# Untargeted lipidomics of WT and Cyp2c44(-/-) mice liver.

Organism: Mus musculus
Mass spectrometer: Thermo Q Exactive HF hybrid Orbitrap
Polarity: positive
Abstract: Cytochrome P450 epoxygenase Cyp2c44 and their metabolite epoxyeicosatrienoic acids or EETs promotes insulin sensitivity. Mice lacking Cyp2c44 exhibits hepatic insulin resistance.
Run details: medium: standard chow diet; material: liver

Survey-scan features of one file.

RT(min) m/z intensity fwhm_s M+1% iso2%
7.86 267.2105 3.1e6 4 - -
7.86 546.4499 1.9e6 8 40 -
7.86 641.3754 1.8e6 5 - -
7.86 846.5656 1.5e6 5 66 -
7.86 484.4703 1.5e6 5 - -
7.86 547.5064 1.5e6 7 - -
7.86 638.5338 1.5e6 8 - -
7.86 538.4820 9.0e5 4 - -
7.88 915.6698 8.4e6 6 60 21
7.88 816.5549 6.3e6 6 55 -
7.88 573.4290 5.5e6 3 - -
7.88 477.4661 5.1e6 4 44 -
7.88 492.4043 3.2e6 8 29 -
7.88 796.5133 3.2e6 4 - -
7.88 506.4188 2.2e6 9 31 -
7.88 349.2372 2.2e6 8 25 -
7.88 828.6063 1.9e6 7 - -
7.88 470.4553 1.6e6 5 - -
7.88 468.4772 1.4e6 7 - -
7.88 505.4000 1.3e6 6 - -
7.88 209.0805 1.0e6 10 - -
7.88 601.4826 9.5e5 9 - -
7.89 512.4665 6.3e6 5 33 -
7.89 331.1900 5.7e6 4 - -
7.89 931.6435 4.5e6 6 58 24
7.89 365.3044 2.2e6 4 - -
7.89 864.5775 2.0e6 8 - -
7.89 739.5064 2.0e6 3 - -
7.89 258.1698 1.9e6 4 - -
7.89 300.9932 1.7e6 10 - -
7.89 658.5412 1.4e6 34 42 -
7.89 610.5752 1.0e6 6 - -
7.90 1068.8064 9.1e6 4 80 38
7.90 566.5501 8.5e6 4 38 -
7.90 605.4398 8.2e6 5 39 10
7.90 1142.8139 7.8e6 5 70 28
7.90 728.5235 7.2e6 9 40 10
7.90 620.4922 6.8e6 6 32 -
7.90 449.6979 4.8e6 5 - -
7.90 445.0128 4.8e6 5 - -
7.90 347.1852 3.3e6 5 - -
7.90 652.4791 2.2e6 12 46 -
7.90 549.5223 1.9e6 4 - -
7.90 637.5210 1.7e6 11 - -
7.90 444.9928 1.5e6 7 - -
7.90 449.7182 1.5e6 7 - -
7.90 437.3263 1.5e6 5 - -
7.90 446.0077 1.5e6 5 - -
7.90 450.7085 1.4e6 4 - -
7.90 700.5511 1.4e6 7 - -
7.90 998.5826 1.3e6 4 65 -
7.90 1590.0513 1.1e6 4 77 -
7.90 300.9864 1.1e6 10 - -
7.90 798.9340 9.8e5 4 - -
7.90 349.2008 9.3e5 3 - -
7.90 237.1484 9.0e5 51 - -
7.91 289.1794 6.2e6 7 20 -
7.91 479.4812 4.9e6 4 39 -
7.91 850.5454 3.4e6 4 51 -
7.91 589.4842 1.1e6 5 - -
7.91 227.6741 1.1e6 7 - -
7.93 900.5611 8.9e6 7 53 -
7.93 870.6019 3.4e6 3 64 -
7.93 808.5124 3.1e6 4 55 -
7.93 642.5305 2.3e6 5 44 -
7.93 597.4872 2.1e6 4 - -
7.93 507.4755 1.0e6 5 - -
7.93 650.6094 9.2e5 4 - -
7.93 648.4819 9.0e5 5 - -
7.93 883.5347 9.0e5 5 - -
7.95 864.5912 9.3e6 3 59 -
7.95 526.5180 3.1e6 3 - -
7.95 459.3464 2.3e6 9 27 -
7.95 841.5810 2.3e6 5 - -
7.95 668.5466 2.2e6 5 42 17
7.95 596.5611 1.9e6 4 - -
7.95 447.1826 1.8e6 5 - -
7.95 213.6382 1.8e6 4 - -
7.95 213.6447 1.4e6 4 - -
7.95 213.8891 1.0e6 4 - -
7.96 814.5616 4.0e6 5 49 -
7.96 470.3654 3.0e6 4 - -
7.96 698.4540 2.6e6 3 - -
7.96 618.4747 2.3e6 6 39 -
7.96 788.6043 1.5e6 6 - -
7.96 509.4916 9.5e5 3 - -
7.98 1560.0950 6.3e6 4 84 45
7.98 772.5510 5.5e6 5 50 -
7.98 622.5039 5.5e6 6 - -
7.98 1582.0799 4.4e6 4 98 -
7.98 782.4984 4.4e6 5 40 -
7.98 1558.0800 4.0e6 5 93 -
7.98 805.4870 2.5e6 6 - -
7.98 1540.0341 1.6e6 5 91 -
7.98 662.5727 1.3e6 103 - -
7.98 1534.0759 1.2e6 4 - -
7.99 571.4354 6.4e6 6 49 -
7.99 201.1344 6.0e6 5 14 -
7.99 429.3720 5.4e6 5 32 -
7.99 201.1404 4.7e6 5 - -
